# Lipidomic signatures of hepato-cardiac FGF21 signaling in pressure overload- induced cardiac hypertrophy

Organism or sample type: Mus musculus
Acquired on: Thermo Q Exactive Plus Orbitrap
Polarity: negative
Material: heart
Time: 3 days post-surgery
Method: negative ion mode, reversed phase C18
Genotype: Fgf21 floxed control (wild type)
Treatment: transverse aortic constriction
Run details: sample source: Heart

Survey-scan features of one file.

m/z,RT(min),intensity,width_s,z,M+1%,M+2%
294.9507,17.23,8.3e4,8,-,-,-
275.1658,17.23,7.9e4,5,-,-,-
175.8651,17.23,7.9e4,3,-,-,-
164.8880,17.23,7.5e4,7,-,-,-
241.8565,17.23,7.4e4,5,-,-,-
223.9842,17.23,7.0e4,6,-,-,-
850.5612,17.23,6.9e4,24,-,-,-
198.8636,17.24,3.1e5,25,-,-,-
173.8680,17.24,9.0e4,5,-,-,-
279.8721,17.24,8.6e4,71,-,-,-
166.8354,17.24,8.0e4,5,-,-,-
273.0171,17.24,7.6e4,123,-,-,-
176.8250,17.24,7.5e4,7,-,-,-
383.0158,17.24,7.0e4,42,-,-,-
195.8505,17.24,7.0e4,5,-,-,-
217.9005,17.25,2.3e5,9,-,-,-
294.8969,17.25,8.8e4,13,-,-,-
162.8872,17.25,8.7e4,5,-,-,-
186.9979,17.25,6.6e4,163,-,-,-
341.9406,17.26,1.0e5,9,-,-,-
210.9159,17.26,9.0e4,8,-,-,-
291.0077,17.28,9.5e4,130,-,-,-
341.0045,17.30,1.1e5,156,-,-,-
218.9881,17.35,1.2e5,19,-,-,-
204.9887,17.39,6.4e4,127,-,-,-
358.9955,17.41,7.2e4,70,-,-,-
180.9884,17.45,1.1e5,54,-,-,-
308.9983,17.45,8.8e4,133,-,-,-
385.0114,17.46,6.4e4,58,-,-,-
249.8920,17.51,1.1e5,59,-,-,-
217.9005,17.52,1.7e5,7,-,-,-
164.8384,17.52,1.4e5,8,-,-,-
244.9531,17.52,8.4e4,6,-,-,-
403.0216,17.52,6.4e4,22,-,-,-
218.8770,17.54,2.3e5,8,-,-,-
162.8413,17.54,1.7e5,7,-,-,-
218.9881,17.62,1.2e5,69,-,-,-
222.8840,17.68,2.6e5,4,-,-,-
164.8383,17.80,8.3e4,6,-,-,-
225.7980,17.86,7.2e4,83,-,-,-
323.8119,17.87,6.7e4,59,-,-,-
321.8147,17.91,1.8e5,85,-,-,-
222.8840,17.93,2.7e5,3,-,-,-
263.7725,18.00,1.3e5,74,-,-,-
319.8176,18.03,2.2e5,78,-,-,-
164.8383,18.04,8.1e4,6,-,-,-
1190.0644,18.15,1.3e5,4,1,85,42
162.8380,18.15,6.6e4,81,-,-,-
261.7753,18.18,1.2e5,77,-,-,-
164.8383,18.18,7.2e4,5,-,-,-
160.8409,18.26,7.4e4,62,-,-,-
193.8148,18.41,1.1e5,64,-,-,-
164.8382,18.41,9.6e4,4,-,-,-
581.5274,18.42,1.1e5,57,1,41,-
609.5584,18.42,8.6e4,69,-,-,-
222.8840,18.43,2.0e5,4,-,-,-
505.3333,18.43,8.1e4,68,-,-,-
179.8395,18.43,6.4e4,47,-,-,-
379.2695,18.49,9.4e4,78,-,-,-
164.8383,18.52,7.3e4,2,-,-,-
1326.1887,18.58,2.8e5,3,1,99,51
201.8013,18.59,2.1e5,75,-,-,-
164.8384,18.60,9.1e4,7,-,-,-
312.1728,18.60,8.8e4,74,-,-,-
178.8577,18.65,6.5e4,4,-,-,-
459.3277,18.69,8.6e4,62,-,-,-
164.8384,18.71,8.0e4,7,-,-,-
207.1384,18.78,1.4e5,104,-,-,-
297.1535,18.80,2.0e5,77,-,-,-
326.1885,18.80,1.2e5,68,-,-,-
340.2041,18.80,7.5e4,50,-,-,-
325.1810,18.80,6.8e4,63,-,-,-
164.8384,18.83,6.8e4,10,-,-,-
422.3287,18.97,1.8e5,4,-,-,-
187.9410,18.97,1.7e5,10,-,-,-
450.3599,18.97,9.6e4,4,-,-,-
195.8544,18.99,2.7e5,2,-,-,-
172.8309,18.99,1.8e5,2,-,-,-
174.8280,18.99,1.7e5,2,-,-,-
174.8262,18.99,1.2e5,2,-,-,-
176.8250,18.99,6.4e4,2,-,-,-
206.9721,19.00,2.1e5,4,-,-,-
221.0243,19.00,1.1e5,4,-,-,-
249.9782,19.00,9.1e4,13,-,-,-
294.9507,19.01,7.5e4,8,-,-,-
152.9958,19.02,6.6e4,7,-,-,-
316.9484,19.03,2.1e5,4,-,-,-
588.8987,19.03,2.0e5,3,-,-,-
384.9363,19.03,1.8e5,4,-,-,-
520.9110,19.03,1.8e5,3,-,-,-
452.9235,19.03,1.8e5,4,-,-,-
396.8917,19.03,1.4e5,6,-,-,-
180.9722,19.03,1.3e5,5,-,-,-
656.8863,19.03,1.3e5,3,-,-,-
329.9024,19.03,9.8e4,3,-,-,-
668.8422,19.03,6.9e4,4,-,-,-
600.8546,19.03,6.8e4,5,-,-,-
174.9550,19.05,2.2e5,9,-,-,-
261.9143,19.05,1.0e5,19,-,-,-
533.8642,19.05,6.5e4,5,-,-,-
